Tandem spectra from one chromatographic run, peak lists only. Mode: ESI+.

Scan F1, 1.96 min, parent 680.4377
BIG PEAKS: 540.316 680.440 | MID-SIZE PEAKS: 104.108 184.070 262.078 532.344 617.297 617.332 620.205 620.328 647.222 | SMALL PEAKS: 140.074 622.382 622.401 663.329

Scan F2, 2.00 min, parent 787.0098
BIG PEAKS: 532.337 787.011 | MID-SIZE PEAKS: 473.261 510.357 533.348 770.299 | SMALL PEAKS: 724.900

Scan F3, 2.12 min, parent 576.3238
BIG PEAKS: 88.114 531.272 576.322 | MID-SIZE PEAKS: 119.086 397.199 | SMALL PEAKS: 133.065 263.127 307.119 411.175

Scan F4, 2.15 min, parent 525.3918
BIG PEAKS: 184.072 | MID-SIZE PEAKS: 185.075 507.363

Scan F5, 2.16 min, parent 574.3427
BIG PEAKS: 574.342 | MID-SIZE PEAKS: 88.114 454.189 533.172 557.292 | SMALL PEAKS: 119.086 184.073 235.107 421.208 423.218 487.233 487.252 514.213 514.336 539.270 539.291 556.449 557.440

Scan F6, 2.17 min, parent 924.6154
BIG PEAKS: 377.326 394.351 | MID-SIZE PEAKS: 195.123 924.606 | SMALL PEAKS: 531.277

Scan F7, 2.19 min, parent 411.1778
BIG PEAKS: 310.171 | MID-SIZE PEAKS: 351.201 411.180 | SMALL PEAKS: 133.065 308.152

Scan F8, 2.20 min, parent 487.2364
BIG PEAKS: 487.236 | MID-SIZE PEAKS: 217.099 235.109 281.070 | SMALL PEAKS: 149.040 151.053 281.105 341.312 427.221 430.089 431.194 446.118 485.665

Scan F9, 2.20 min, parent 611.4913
BIG PEAKS: 295.195 551.435 | SMALL PEAKS: 355.216 524.370 553.256 576.475 594.481

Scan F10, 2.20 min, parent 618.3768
BIG PEAKS: 88.113 618.378 | MID-SIZE PEAKS: 558.442 | SMALL PEAKS: 531.271

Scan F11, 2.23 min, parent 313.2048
BIG PEAKS: 295.194 | MID-SIZE PEAKS: 91.056 149.023 | SMALL PEAKS: 205.087

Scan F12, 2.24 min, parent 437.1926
BIG PEAKS: 377.196 437.192 | MID-SIZE PEAKS: 295.195 | SMALL PEAKS: 336.219 355.217 355.276

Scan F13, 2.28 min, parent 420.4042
BIG PEAKS: 88.113 171.136 403.300 420.404 | MID-SIZE PEAKS: 129.016 139.001 157.014 185.081 325.036 329.152 361.216 385.293 403.133 403.233 | SMALL PEAKS: 213.075 313.004 337.196 367.316

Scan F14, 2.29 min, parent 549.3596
BIG PEAKS: 532.276 | MID-SIZE PEAKS: 119.086 549.357 | SMALL PEAKS: 120.088 133.066 263.129 398.202 412.181 490.284

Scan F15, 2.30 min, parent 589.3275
BIG PEAKS: 589.325 | MID-SIZE PEAKS: 59.063 | SMALL PEAKS: 487.271 531.276 546.351 547.346 587.464 587.539

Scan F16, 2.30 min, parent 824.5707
BIG PEAKS: 546.351 824.565 | MID-SIZE PEAKS: 465.228 568.340 | SMALL PEAKS: 487.273 487.291 524.365

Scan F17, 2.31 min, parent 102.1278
BIG PEAKS: 60.048 102.129 | MID-SIZE PEAKS: 60.084

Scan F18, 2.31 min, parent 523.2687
BIG PEAKS: 523.270 | MID-SIZE PEAKS: 59.063 403.214 505.420 | SMALL PEAKS: 88.112 184.073 185.077 235.145 331.141 455.126 463.206 469.403 487.413 505.401 505.440 506.215 506.401

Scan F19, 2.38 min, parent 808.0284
BIG PEAKS: 546.351 | MID-SIZE PEAKS: 487.278 808.032

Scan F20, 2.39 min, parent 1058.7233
BIG PEAKS: 546.353 1058.714 | MID-SIZE PEAKS: 1047.733 | SMALL PEAKS: 104.108 487.266 524.364 525.373

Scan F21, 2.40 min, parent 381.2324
BIG PEAKS: 321.210 | MID-SIZE PEAKS: 381.231

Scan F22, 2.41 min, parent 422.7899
BIG PEAKS: 321.211 322.214 422.788 | MID-SIZE PEAKS: 184.073 323.229 362.227 381.228 | SMALL PEAKS: 112.994 192.956 207.997 296.050 382.231

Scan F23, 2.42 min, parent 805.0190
BIG PEAKS: 805.025 | MID-SIZE PEAKS: 522.316 745.323 | SMALL PEAKS: 104.110 500.805 522.339 543.350 701.483 745.374 745.420 774.980

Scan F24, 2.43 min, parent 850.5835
BIG PEAKS: 546.353 850.587 | MID-SIZE PEAKS: 465.236 487.281 | SMALL PEAKS: 568.335

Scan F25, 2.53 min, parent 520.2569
BIG PEAKS: 377.090 433.155 503.235 520.254 | MID-SIZE PEAKS: 184.076 321.028 369.215 467.391 485.423 503.401 | SMALL PEAKS: 147.019 239.162 251.202 502.332

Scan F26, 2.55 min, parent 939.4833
BIG PEAKS: 583.388 637.306 659.289 | MID-SIZE PEAKS: 219.176 391.343 408.369 409.374 531.267 532.286 638.310 | SMALL PEAKS: 195.123 532.268 549.296 581.255 654.337 656.821 660.274 660.310

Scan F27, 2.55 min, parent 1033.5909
BIG PEAKS: 659.287 1033.585 | MID-SIZE PEAKS: 397.291 | SMALL PEAKS: 973.484

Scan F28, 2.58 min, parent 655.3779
BIG PEAKS: 638.306 | MID-SIZE PEAKS: 526.182 581.242 582.244 | SMALL PEAKS: 525.179 637.304

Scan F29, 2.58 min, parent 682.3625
BIG PEAKS: 682.362 | MID-SIZE PEAKS: 581.242 637.303 | SMALL PEAKS: 525.173

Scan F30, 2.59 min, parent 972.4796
BIG PEAKS: 637.304 654.331 | MID-SIZE PEAKS: 581.242 972.480 | SMALL PEAKS: 638.308

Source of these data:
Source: Homo sapiens
Study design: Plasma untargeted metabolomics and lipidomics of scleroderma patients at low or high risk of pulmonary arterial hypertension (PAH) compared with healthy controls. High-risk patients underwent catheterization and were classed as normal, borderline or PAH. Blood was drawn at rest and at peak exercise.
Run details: treatment: peak exercise; method: reversed-phase LC-MS, positive mode, QTOF; material: plasma; clinical group: scleroderma with PAH
Project: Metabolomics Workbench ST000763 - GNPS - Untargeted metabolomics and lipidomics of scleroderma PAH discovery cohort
